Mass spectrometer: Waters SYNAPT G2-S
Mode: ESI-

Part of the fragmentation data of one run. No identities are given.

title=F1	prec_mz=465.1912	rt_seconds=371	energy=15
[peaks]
83.069 <22.6>
111.008 <56.4>
145.099 <21.2>
162.023 <40.9>
187.114 <36.7>
219.105 <45.1>
229.082 <25.4>
249.152 <21.2>
269.043 <39.5>
273.059 <40.9>
285.047 <38.1>
286.084 <19.8>
309.149 <57.8>
347.169 <22.6>
362.004 <24.0>
421.187 <24.0>
423.198 <21.2>
465.192 <100.0>

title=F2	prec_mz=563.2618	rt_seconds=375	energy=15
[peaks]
96.959 <3.3>
107.843 <6.1>
128.869 <3.6>
191.138 <3.4>
197.968 <3.7>
198.114 <6.1>
225.874 <4.5>
249.113 <3.0>
254.138 <5.7>
263.036 <3.7>
355.240 <3.8>
386.973 <3.3>
389.209 <3.3>
405.079 <3.1>
503.249 <6.5>
516.188 <5.6>
545.247 <3.9>
563.262 <100.0>

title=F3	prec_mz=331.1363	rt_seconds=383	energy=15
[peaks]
71.016 <5.5>
79.960 <14.1>
85.028 <7.9>
89.025 <7.6>
93.036 <5.5>
95.014 <15.8>
124.007 <50.9>
138.911 <6.4>
155.107 <100.0>
156.110 <5.7>
198.111 <11.8>
202.121 <5.7>
206.130 <5.8>
219.983 <6.3>
250.183 <7.3>
251.288 <7.6>
253.048 <6.4>
275.129 <11.5>

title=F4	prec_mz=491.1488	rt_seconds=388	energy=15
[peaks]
113.023 <30.0>
124.936 <35.7>
159.061 <39.3>
179.067 <39.3>
198.066 <51.5>
213.079 <27.9>
219.915 <30.7>
263.143 <40.7>
273.073 <44.3>
285.206 <92.2>
299.038 <28.6>
299.121 <28.6>
299.128 <42.2>
315.088 <51.5>
317.134 <77.3>
317.143 <100.0>
411.195 <40.7>
447.194 <53.7>

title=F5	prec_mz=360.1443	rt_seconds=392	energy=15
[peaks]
106.981 <6.4>
109.066 <5.0>
124.007 <17.1>
173.060 <5.4>
174.066 <5.7>
174.071 <7.8>
189.091 <17.8>
253.049 <11.6>
267.028 <3.5>
268.035 <5.1>
271.168 <16.4>
281.044 <26.2>
282.047 <6.2>
283.024 <4.2>
283.059 <11.0>
297.183 <12.4>
315.195 <8.7>
360.145 <100.0>

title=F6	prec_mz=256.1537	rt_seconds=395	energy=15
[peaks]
74.024 <81.4>
93.922 <44.2>
136.015 <46.4>
147.045 <100.0>
164.083 <55.8>
173.072 <55.8>
176.987 <74.4>
177.060 <55.8>
195.136 <90.7>
198.957 <79.1>
211.101 <67.4>
214.018 <81.4>
215.162 <69.7>
219.137 <53.5>
227.034 <60.4>
231.787 <74.4>
240.063 <74.4>
253.173 <90.7>

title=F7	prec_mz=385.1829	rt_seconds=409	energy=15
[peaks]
79.956 <49.0>
96.961 <28.1>
123.082 <43.1>
133.006 <23.5>
149.996 <29.4>
157.077 <24.2>
168.996 <22.9>
181.163 <27.4>
191.144 <46.4>
193.050 <23.4>
207.856 <45.1>
220.067 <23.5>
312.189 <26.1>
316.122 <79.1>
340.117 <34.6>
340.777 <33.3>
358.841 <23.5>
385.181 <100.0>

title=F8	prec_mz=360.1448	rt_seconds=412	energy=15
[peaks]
79.957 <3.5>
106.981 <5.0>
124.007 <29.9>
126.001 <0.9>
163.114 <1.1>
166.016 <1.4>
178.019 <1.2>
179.145 <0.8>
181.050 <1.4>
206.126 <0.8>
211.061 <1.5>
240.043 <0.9>
259.129 <0.8>
283.057 <3.0>
290.075 <0.8>
305.855 <0.9>
342.136 <2.0>
360.145 <100.0>

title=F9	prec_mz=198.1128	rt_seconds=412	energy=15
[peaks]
93.032 <23.4>
95.086 <27.4>
114.048 <40.6>
119.048 <21.0>
120.154 <34.1>
121.028 <100.0>
124.013 <26.2>
129.074 <22.3>
149.984 <19.7>
155.088 <93.7>
155.092 <75.9>
157.120 <30.6>
157.125 <91.1>

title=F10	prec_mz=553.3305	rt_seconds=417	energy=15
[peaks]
243.137 <3.1>
254.983 <3.5>
274.344 <2.8>
280.917 <3.3>
284.031 <4.9>
299.051 <8.9>
299.057 <3.5>
300.057 <3.4>
301.308 <2.8>
329.229 <3.3>
344.145 <2.6>
391.282 <71.2>
392.283 <17.6>
393.285 <5.4>
439.321 <2.6>
484.227 <4.3>
527.176 <2.8>
553.332 <100.0>

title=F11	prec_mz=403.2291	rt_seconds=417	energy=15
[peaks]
79.960 <9.3>
123.008 <11.6>
123.079 <19.6>
124.009 <20.5>
170.059 <14.5>
179.147 <10.2>
181.088 <14.0>
195.171 <10.9>
207.070 <12.9>
222.041 <11.7>
241.180 <100.0>
242.182 <21.6>
265.108 <13.6>
269.115 <9.6>
318.967 <9.4>
342.095 <16.9>
357.120 <14.5>
403.228 <60.3>

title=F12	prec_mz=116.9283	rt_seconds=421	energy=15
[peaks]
78.092 <18.0>
99.927 <100.0>
100.927 <10.2>
101.924 <11.9>
116.929 <48.0>

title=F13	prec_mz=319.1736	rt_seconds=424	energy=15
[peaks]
85.029 <60.3>
119.052 <87.0>
121.028 <55.7>
121.032 <100.0>
124.008 <88.3>
139.113 <53.3>
145.049 <49.1>
157.013 <79.9>
165.090 <53.2>
195.066 <71.5>
205.017 <56.1>
215.104 <87.0>
241.081 <49.1>
252.138 <49.1>
274.818 <70.1>
303.181 <51.9>
305.064 <51.9>
319.172 <96.8>

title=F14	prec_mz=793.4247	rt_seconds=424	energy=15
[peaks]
448.187 <0.7>
455.355 <2.7>
504.259 <0.6>
511.335 <0.6>
555.363 <0.8>
569.376 <6.0>
570.372 <0.7>
570.386 <0.7>
573.152 <0.7>
598.130 <0.7>
613.362 <0.9>
631.376 <15.4>
632.380 <7.1>
633.383 <1.4>
673.383 <1.0>
674.387 <1.3>
677.908 <0.6>
793.425 <100.0>

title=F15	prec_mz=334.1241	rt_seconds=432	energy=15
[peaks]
74.025 <10.3>
121.067 <3.0>
137.021 <2.0>
149.097 <5.3>
152.048 <3.2>
165.128 <23.1>
166.131 <5.1>
205.087 <2.2>
233.079 <2.7>
248.098 <3.5>
266.138 <100.0>
267.140 <13.8>

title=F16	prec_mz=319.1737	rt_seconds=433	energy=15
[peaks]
79.957 <28.9>
91.055 <45.7>
110.954 <27.3>
116.927 <34.5>
120.053 <45.7>
121.031 <36.9>
124.007 <74.5>
124.011 <45.0>
148.902 <46.5>
165.982 <35.3>
186.927 <47.3>
197.079 <32.1>
218.046 <45.7>
219.174 <31.3>
241.088 <26.8>
253.146 <45.7>
276.112 <40.3>
276.127 <100.0>

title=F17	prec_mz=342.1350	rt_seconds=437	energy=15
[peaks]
79.957 <10.4>
80.965 <4.5>
106.982 <9.0>
118.967 <2.0>
124.008 <30.8>
125.011 <2.3>
137.938 <2.0>
148.902 <1.8>
162.907 <2.1>
176.057 <1.8>
177.055 <3.3>
193.155 <3.8>
215.143 <1.9>
229.087 <2.4>
285.063 <2.1>
286.060 <1.8>
287.082 <2.2>
342.135 <100.0>

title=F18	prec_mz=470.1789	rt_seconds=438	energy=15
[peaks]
79.956 <3.5>
124.009 <3.3>
177.127 <2.1>
178.018 <2.4>
193.159 <3.3>
344.150 <100.0>
345.154 <30.6>
346.145 <10.2>
470.175 <13.0>

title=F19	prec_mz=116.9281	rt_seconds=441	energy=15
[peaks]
52.129 <13.3>
55.395 <6.1>
77.891 <6.4>
99.926 <100.0>
102.517 <7.6>
116.929 <30.2>

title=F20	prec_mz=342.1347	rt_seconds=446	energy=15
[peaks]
79.957 <6.1>
99.926 <1.4>
106.981 <4.3>
107.984 <1.6>
124.006 <7.7>
147.030 <2.3>
159.892 <1.5>
165.009 <2.4>
170.985 <1.2>
189.126 <1.4>
191.143 <1.4>
193.159 <1.3>
285.066 <1.4>
287.080 <4.2>
299.155 <1.2>
313.095 <1.2>
327.679 <1.9>
342.134 <100.0>

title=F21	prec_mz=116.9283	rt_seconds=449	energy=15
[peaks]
92.027 <6.7>
98.940 <5.2>
99.926 <100.0>
101.931 <5.0>
116.929 <14.3>

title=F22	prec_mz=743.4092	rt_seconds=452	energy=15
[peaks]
371.203 <100.0>
372.206 <20.5>
373.209 <3.2>

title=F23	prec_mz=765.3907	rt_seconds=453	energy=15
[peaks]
371.204 <66.1>
372.206 <10.4>
373.207 <2.6>
405.739 <2.3>
765.391 <100.0>

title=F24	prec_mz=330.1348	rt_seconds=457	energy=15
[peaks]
79.957 <3.7>
80.966 <0.6>
106.981 <5.4>
124.007 <4.2>
137.097 <0.5>
179.143 <5.6>
180.148 <1.3>
253.046 <0.8>
253.051 <1.9>
265.147 <0.6>
274.068 <0.5>
330.135 <100.0>

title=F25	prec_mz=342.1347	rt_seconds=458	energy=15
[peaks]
79.957 <15.2>
106.981 <6.2>
124.007 <100.0>
285.065 <2.8>
342.135 <45.5>

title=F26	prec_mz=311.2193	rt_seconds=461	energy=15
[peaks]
152.995 <17.7>
171.100 <20.2>
174.092 <17.2>
174.958 <15.2>
183.011 <100.0>
196.068 <11.8>
199.092 <23.1>
199.130 <18.2>
201.115 <85.6>
212.136 <27.1>
223.130 <20.2>
227.035 <12.8>
239.197 <22.6>
243.190 <22.1>
247.134 <31.0>
268.833 <13.8>
286.042 <26.6>
297.241 <12.3>

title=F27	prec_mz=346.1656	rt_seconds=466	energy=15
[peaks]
79.956 <4.7>
79.959 <3.8>
106.981 <5.0>
124.007 <100.0>
125.012 <4.7>
125.998 <2.1>
126.003 <3.6>
231.067 <2.2>
267.063 <2.4>
269.040 <5.2>
269.046 <7.2>
287.160 <5.2>
346.164 <23.6>

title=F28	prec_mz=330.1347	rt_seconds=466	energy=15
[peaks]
96.961 <4.1>
106.986 <3.0>
124.006 <3.5>
155.069 <6.8>
179.056 <3.2>
179.142 <7.7>
179.147 <4.3>
193.084 <6.6>
197.066 <3.6>
247.133 <14.6>
249.147 <5.2>
253.049 <9.1>
253.054 <3.1>
265.145 <34.7>
290.073 <4.8>
290.083 <11.1>
319.082 <5.8>
330.135 <100.0>

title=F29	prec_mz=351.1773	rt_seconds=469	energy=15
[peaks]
85.066 <33.5>
113.061 <28.1>
119.052 <29.9>
124.009 <23.8>
139.110 <23.8>
145.065 <31.7>
149.030 <29.3>
166.063 <23.8>
173.861 <32.3>
183.013 <42.1>
191.141 <40.2>
195.062 <23.8>
243.173 <20.7>
262.185 <20.1>
265.145 <28.7>
270.044 <32.3>
279.196 <100.0>
297.355 <29.3>

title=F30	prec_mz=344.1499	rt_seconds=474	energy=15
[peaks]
70.049 <1.0>
79.957 <3.9>
106.981 <4.0>
124.008 <11.5>
126.002 <0.8>
163.999 <1.2>
177.128 <1.4>
193.160 <3.0>
195.064 <1.3>
204.049 <1.1>
219.066 <1.2>
247.096 <1.1>
261.109 <1.1>
267.062 <1.1>
277.108 <1.0>
288.083 <0.8>
342.077 <1.7>
344.150 <100.0>

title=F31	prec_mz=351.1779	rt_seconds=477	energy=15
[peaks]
80.095 <11.6>
85.067 <16.9>
125.097 <13.3>
127.073 <17.4>
139.036 <14.4>
151.110 <22.4>
191.144 <36.0>
197.150 <12.2>
203.145 <12.9>
222.159 <12.0>
225.279 <11.9>
247.097 <13.8>
261.185 <20.5>
265.145 <13.0>
279.194 <100.0>
280.194 <31.8>
280.200 <27.4>
351.179 <24.9>

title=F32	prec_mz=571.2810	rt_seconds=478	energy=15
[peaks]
78.960 <6.7>
150.981 <2.7>
152.996 <31.0>
182.126 <2.4>
204.991 <3.4>
215.258 <3.0>
241.009 <27.1>
255.231 <84.7>
256.235 <15.1>
315.043 <4.9>
344.156 <2.1>
352.049 <2.2>
371.208 <2.1>
391.221 <5.9>
483.068 <3.6>
530.081 <2.4>
562.974 <2.2>
571.280 <100.0>

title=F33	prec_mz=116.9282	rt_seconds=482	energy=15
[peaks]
99.925 <100.0>
100.923 <7.1>
100.927 <4.0>
116.929 <19.2>

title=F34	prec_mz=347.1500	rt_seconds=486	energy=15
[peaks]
79.958 <8.1>
81.953 <6.2>
108.977 <14.0>
125.010 <3.8>
126.003 <3.5>
149.986 <2.3>
151.003 <3.3>
166.058 <2.4>
193.049 <3.2>
193.159 <5.6>
201.058 <2.7>
263.124 <4.2>
269.042 <4.0>
269.054 <3.2>
281.175 <2.6>
289.081 <3.1>
320.849 <4.1>
347.150 <100.0>

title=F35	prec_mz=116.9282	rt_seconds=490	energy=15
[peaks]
99.926 <100.0>
100.926 <15.1>
101.924 <37.4>
116.929 <93.9>

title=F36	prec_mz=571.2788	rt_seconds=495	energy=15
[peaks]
78.960 <11.0>
93.034 <2.8>
152.995 <41.5>
157.890 <5.0>
174.976 <3.5>
241.010 <40.4>
242.014 <3.3>
255.232 <100.0>
256.235 <20.0>
296.130 <2.7>
315.046 <9.7>
316.052 <4.1>
344.149 <2.6>
346.148 <4.3>
391.220 <4.3>
426.172 <2.6>
448.476 <2.7>
571.280 <93.7>

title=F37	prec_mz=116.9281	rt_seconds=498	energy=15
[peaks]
99.925 <100.0>
99.980 <10.6>
100.924 <5.7>
116.927 <19.3>

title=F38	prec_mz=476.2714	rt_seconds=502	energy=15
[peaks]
70.042 <40.7>
70.999 <27.8>
124.004 <49.0>
152.994 <34.3>
195.047 <38.0>
206.898 <36.1>
249.061 <27.8>
253.048 <34.3>
272.831 <29.6>
274.068 <22.2>
279.232 <86.1>
280.233 <24.1>
281.247 <56.4>
281.762 <35.2>
306.279 <25.0>
339.197 <29.6>
340.202 <71.3>
342.133 <100.0>

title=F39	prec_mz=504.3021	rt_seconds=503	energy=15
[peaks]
112.985 <25.0>
117.927 <22.3>
135.939 <11.2>
152.994 <22.3>
200.989 <11.6>
236.137 <10.3>
272.994 <22.3>
276.131 <11.6>
279.231 <100.0>
280.239 <11.2>
302.968 <12.9>
308.233 <10.7>
325.146 <12.5>
363.123 <13.8>
367.206 <13.4>
437.257 <12.0>
447.132 <13.8>
485.135 <14.3>

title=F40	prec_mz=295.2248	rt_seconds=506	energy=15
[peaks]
109.065 <4.1>
119.052 <10.7>
119.133 <4.0>
120.052 <7.7>
170.006 <4.5>
171.104 <5.9>
175.111 <5.5>
183.011 <100.0>
184.018 <28.7>
195.137 <23.4>
195.143 <16.3>
197.023 <9.1>
233.190 <3.9>
258.878 <8.1>
277.215 <34.2>
278.214 <5.0>
278.220 <4.0>
295.227 <58.0>

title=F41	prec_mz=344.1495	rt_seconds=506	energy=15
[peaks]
79.957 <1.5>
106.979 <4.6>
124.008 <3.3>
124.885 <1.1>
193.158 <3.3>
204.044 <1.8>
205.082 <2.9>
205.160 <1.2>
207.152 <1.3>
255.177 <1.2>
255.837 <1.4>
273.137 <1.4>
287.080 <2.1>
295.224 <1.8>
297.083 <1.8>
297.241 <1.5>
311.237 <1.6>
344.150 <100.0>

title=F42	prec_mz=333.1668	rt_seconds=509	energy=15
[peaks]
111.045 <46.7>
112.049 <19.3>
149.061 <13.9>
165.057 <23.6>
193.049 <70.5>
194.057 <12.8>
219.102 <20.4>
221.045 <51.8>
221.080 <32.2>
222.082 <17.9>
247.095 <15.3>
247.132 <20.0>
249.075 <100.0>
254.052 <34.4>
264.098 <30.6>
265.146 <27.5>
333.162 <47.3>
333.171 <45.0>

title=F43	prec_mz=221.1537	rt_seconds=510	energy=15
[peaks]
79.958 <27.7>
123.008 <49.2>
161.909 <23.1>
168.101 <36.6>
183.054 <46.1>
192.110 <33.8>
205.118 <81.7>
207.136 <26.1>
221.157 <100.0>

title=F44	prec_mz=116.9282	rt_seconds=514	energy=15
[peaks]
85.000 <8.2>
92.026 <5.5>
99.925 <100.0>
100.925 <6.5>
101.922 <8.2>
104.966 <7.2>
116.928 <19.2>

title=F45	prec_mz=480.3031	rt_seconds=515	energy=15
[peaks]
116.930 <14.1>
145.921 <17.3>
152.995 <26.0>
193.039 <21.1>
253.218 <19.5>
253.225 <48.3>
255.226 <19.7>
255.234 <100.0>
256.235 <28.7>
291.327 <17.9>
292.096 <28.7>
297.874 <16.3>
341.149 <28.2>
343.954 <18.4>
391.234 <32.0>
395.132 <19.0>
407.132 <19.5>
429.436 <21.1>

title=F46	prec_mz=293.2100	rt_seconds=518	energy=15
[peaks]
99.005 <50.0>
107.049 <100.0>
121.995 <85.0>
124.039 <70.0>
125.060 <61.8>
149.043 <85.0>
169.883 <70.0>
170.004 <55.0>
185.116 <75.0>
200.986 <47.5>
217.042 <57.5>
229.082 <44.6>
231.999 <60.0>
233.116 <47.5>
249.087 <60.0>
278.965 <77.5>
287.231 <40.0>
293.214 <47.5>

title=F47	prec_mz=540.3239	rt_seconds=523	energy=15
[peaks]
224.071 <6.7>
255.056 <4.4>
255.232 <100.0>
256.231 <7.0>
256.237 <13.4>
281.241 <5.0>
284.060 <5.0>
285.040 <10.4>
285.048 <7.0>
287.063 <4.8>
344.139 <4.5>
346.186 <4.4>
452.245 <7.8>
480.303 <54.8>
481.305 <15.2>
482.321 <5.0>
512.097 <7.4>
524.563 <7.7>

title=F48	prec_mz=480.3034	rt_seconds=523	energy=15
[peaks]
102.935 <9.0>
158.190 <9.0>
163.888 <8.2>
212.044 <8.4>
213.866 <11.7>
224.074 <8.4>
250.984 <14.7>
255.231 <100.0>
259.843 <10.9>
264.093 <10.9>
283.255 <9.8>
291.047 <11.2>
291.167 <9.8>
316.093 <17.1>
395.136 <9.0>
421.195 <8.7>
463.258 <8.4>
480.304 <25.0>

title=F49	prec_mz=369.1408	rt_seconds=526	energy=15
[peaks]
76.972 <16.4>
78.960 <25.3>
96.970 <27.2>
98.025 <12.7>
193.043 <16.6>
193.050 <33.9>
230.259 <8.6>
237.143 <11.5>
254.041 <8.9>
269.198 <24.9>
278.067 <10.0>
300.151 <16.4>
300.265 <9.7>
301.154 <100.0>
302.167 <15.6>
314.261 <12.3>
315.247 <28.3>
369.144 <13.4>

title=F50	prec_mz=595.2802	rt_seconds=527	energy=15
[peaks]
96.968 <3.2>
104.954 <2.9>
152.995 <22.7>
162.022 <2.6>
223.002 <4.8>
241.011 <20.9>
242.017 <7.2>
279.232 <57.1>
280.235 <15.2>
280.741 <2.5>
281.248 <13.1>
282.247 <3.2>
282.253 <2.6>
315.046 <17.3>
415.222 <4.5>
433.226 <3.4>
507.335 <2.8>
595.281 <100.0>

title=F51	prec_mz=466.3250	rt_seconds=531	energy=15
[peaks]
116.931 <5.2>
137.099 <3.8>
152.994 <6.3>
152.997 <3.5>
166.866 <3.1>
168.044 <13.5>
185.080 <5.9>
186.928 <3.3>
217.055 <4.1>
227.127 <4.0>
265.145 <6.3>
265.152 <3.6>
346.148 <2.9>
346.268 <3.6>
377.238 <4.0>
377.248 <3.2>
452.381 <3.5>
466.323 <100.0>

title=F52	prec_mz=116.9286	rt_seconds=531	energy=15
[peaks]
99.926 <92.7>
100.012 <7.7>
100.926 <38.7>
116.928 <100.0>

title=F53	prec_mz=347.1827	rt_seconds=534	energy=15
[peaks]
96.970 <16.1>
163.036 <14.0>
163.040 <12.9>
163.075 <15.8>
181.049 <100.0>
182.058 <50.5>
195.063 <11.0>
209.046 <24.9>
233.118 <33.9>
234.125 <11.1>
235.132 <11.9>
251.126 <29.3>
265.143 <12.9>
269.043 <23.8>
270.047 <17.9>
301.154 <27.2>
329.170 <12.2>
347.184 <29.1>

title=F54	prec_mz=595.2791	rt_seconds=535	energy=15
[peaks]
78.959 <7.4>
96.970 <3.6>
135.886 <3.5>
152.995 <28.2>
155.001 <3.6>
192.228 <3.6>
241.009 <31.3>
242.014 <6.8>
254.909 <4.1>
279.231 <91.0>
280.234 <20.6>
281.247 <20.5>
315.044 <12.2>
315.055 <6.2>
316.052 <5.5>
345.156 <3.9>
433.242 <4.1>
595.281 <100.0>

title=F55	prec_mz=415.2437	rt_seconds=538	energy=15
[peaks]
162.023 <6.7>
219.065 <8.8>
231.067 <8.1>
245.081 <34.0>
245.116 <11.0>
251.128 <7.8>
283.262 <17.6>
285.112 <6.6>
287.127 <31.4>
291.121 <12.6>
303.122 <69.8>
304.124 <18.1>
329.175 <12.7>
331.151 <9.0>
346.174 <8.3>
347.181 <8.3>
368.293 <6.3>
415.245 <100.0>

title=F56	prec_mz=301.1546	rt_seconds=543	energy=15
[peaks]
74.915 <18.8>
78.959 <100.0>
116.931 <33.7>
125.037 <20.0>
138.911 <20.0>
154.944 <31.2>
173.075 <28.8>
217.063 <28.8>
225.088 <18.8>
231.105 <28.8>
233.015 <21.3>
283.253 <25.0>

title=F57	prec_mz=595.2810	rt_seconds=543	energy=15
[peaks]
96.968 <2.8>
152.996 <32.1>
157.036 <4.5>
170.944 <3.1>
222.842 <2.7>
241.011 <32.6>
276.950 <3.8>
279.231 <77.6>
280.232 <5.7>
281.246 <18.1>
282.261 <2.8>
315.044 <17.2>
340.895 <4.7>
379.201 <5.3>
415.221 <3.1>
449.317 <2.8>
559.271 <5.3>
595.279 <100.0>

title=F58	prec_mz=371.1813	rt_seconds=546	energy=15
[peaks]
79.959 <18.6>
165.094 <14.4>
179.789 <12.1>
191.037 <11.2>
199.078 <24.2>
199.853 <18.2>
221.073 <12.6>
247.095 <24.3>
247.102 <12.2>
259.098 <100.0>
260.101 <14.9>
263.159 <13.5>
278.107 <11.2>
281.340 <13.5>
302.962 <15.4>
303.192 <14.4>
355.079 <13.0>
371.182 <60.5>

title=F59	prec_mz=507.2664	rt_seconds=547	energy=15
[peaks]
96.961 <3.8>
152.046 <5.9>
152.995 <12.8>
178.884 <3.5>
190.993 <4.4>
250.987 <3.6>
261.220 <4.1>
279.231 <100.0>
280.233 <21.3>
281.245 <3.9>
282.246 <7.1>
283.259 <6.3>
284.260 <4.6>
287.178 <3.9>
311.161 <3.2>
331.133 <3.8>
461.310 <4.4>
507.269 <27.2>

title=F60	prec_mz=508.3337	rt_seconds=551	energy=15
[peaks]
224.067 <3.1>
279.233 <7.8>
280.235 <3.7>
283.262 <100.0>
284.266 <23.3>
508.333 <10.6>

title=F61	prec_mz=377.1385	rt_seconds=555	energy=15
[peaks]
83.931 <4.6>
84.937 <3.8>
99.926 <37.1>
100.934 <17.6>
116.928 <100.0>
117.929 <8.0>
118.928 <3.2>
183.013 <9.7>
308.069 <6.1>
311.161 <3.9>
311.168 <7.3>
315.138 <5.7>
333.150 <2.9>
341.120 <8.9>
342.120 <6.3>
359.128 <7.2>
360.134 <2.8>
377.138 <64.0>

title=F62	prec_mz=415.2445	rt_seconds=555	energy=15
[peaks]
111.045 <5.7>
112.050 <2.5>
141.007 <1.6>
162.024 <1.8>
198.998 <1.9>
216.896 <2.4>
219.137 <2.9>
245.056 <1.7>
270.000 <4.3>
275.202 <2.9>
277.214 <3.3>
278.217 <5.1>
280.236 <3.3>
283.265 <1.8>
287.128 <1.8>
345.204 <1.6>
390.173 <2.3>
415.245 <100.0>

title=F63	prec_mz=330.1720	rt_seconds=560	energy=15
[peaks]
96.961 <8.2>
99.926 <5.1>
101.923 <5.9>
102.933 <8.9>
116.929 <10.7>
117.930 <19.2>
118.926 <24.1>
118.930 <13.6>
197.941 <5.5>
204.035 <5.6>
224.050 <8.7>
241.026 <4.9>
253.049 <11.7>
286.068 <4.8>
311.115 <8.0>
313.259 <11.4>
314.252 <4.9>
330.171 <100.0>

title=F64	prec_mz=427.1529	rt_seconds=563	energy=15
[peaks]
100.934 <13.5>
101.931 <14.2>
111.082 <17.0>
117.927 <12.5>
125.060 <36.9>
143.897 <15.5>
144.903 <16.5>
149.097 <22.1>
157.899 <12.7>
160.900 <43.2>
217.158 <14.0>
219.174 <19.8>
258.161 <14.7>
277.216 <100.0>
301.141 <22.6>
363.203 <13.7>
394.321 <18.3>
413.184 <18.1>

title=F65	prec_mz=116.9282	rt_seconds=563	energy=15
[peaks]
92.027 <6.5>
99.925 <100.0>
101.924 <6.7>
116.927 <8.9>

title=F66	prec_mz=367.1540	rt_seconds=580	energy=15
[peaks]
74.026 <16.2>
99.926 <37.3>
100.924 <14.6>
100.936 <32.4>
116.927 <97.4>
116.931 <100.0>
149.097 <61.1>
158.061 <14.6>
164.983 <17.8>
182.160 <16.2>
205.156 <66.5>
232.081 <17.8>
238.832 <17.8>
250.761 <17.8>
306.965 <18.9>
324.324 <15.1>
367.152 <41.5>
367.158 <59.9>

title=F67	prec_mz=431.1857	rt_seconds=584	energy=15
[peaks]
100.935 <12.0>
143.900 <10.3>
144.905 <38.5>
152.994 <14.5>
159.892 <17.8>
160.899 <43.4>
161.899 <9.6>
161.909 <7.9>
162.906 <12.9>
162.918 <12.0>
177.902 <9.5>
188.929 <7.4>
293.079 <8.3>
322.237 <8.5>
365.228 <26.3>
375.065 <11.3>
415.175 <11.0>
431.188 <100.0>

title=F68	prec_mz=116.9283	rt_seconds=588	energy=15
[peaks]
66.972 <7.1>
79.917 <15.5>
83.931 <8.4>
84.941 <3.7>
90.037 <5.4>
99.925 <100.0>
100.926 <23.9>
116.926 <20.2>
116.931 <15.3>

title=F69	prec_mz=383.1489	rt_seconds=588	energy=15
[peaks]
85.939 <6.0>
99.926 <27.0>
100.925 <8.9>
100.934 <12.0>
101.934 <9.1>
112.985 <5.3>
116.928 <100.0>
117.929 <47.8>
118.927 <30.6>
118.935 <5.2>
127.956 <5.5>
296.231 <5.7>
320.173 <6.4>
338.182 <48.9>
339.181 <21.9>
342.826 <8.8>
344.145 <6.8>
364.158 <5.9>

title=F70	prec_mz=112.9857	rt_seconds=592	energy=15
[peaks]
84.519 <6.6>
99.926 <100.0>

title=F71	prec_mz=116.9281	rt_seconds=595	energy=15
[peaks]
54.094 <13.0>
62.158 <13.0>
99.926 <100.0>
116.927 <22.9>
116.931 <19.4>

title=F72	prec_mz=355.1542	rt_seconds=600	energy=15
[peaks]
100.933 <6.2>
116.928 <63.9>
117.146 <5.4>
117.927 <19.4>
117.930 <20.4>
136.915 <6.7>
142.945 <5.4>
186.110 <5.7>
197.191 <5.9>
206.990 <8.1>
225.220 <9.7>
261.721 <7.0>
293.154 <6.7>
293.162 <6.7>
311.167 <44.2>
312.159 <8.4>
312.168 <8.1>
355.154 <100.0>

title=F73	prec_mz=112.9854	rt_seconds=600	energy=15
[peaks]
63.423 <10.2>
71.331 <16.7>
99.927 <100.0>

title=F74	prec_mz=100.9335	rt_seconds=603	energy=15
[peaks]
84.931 <33.9>
100.933 <100.0>
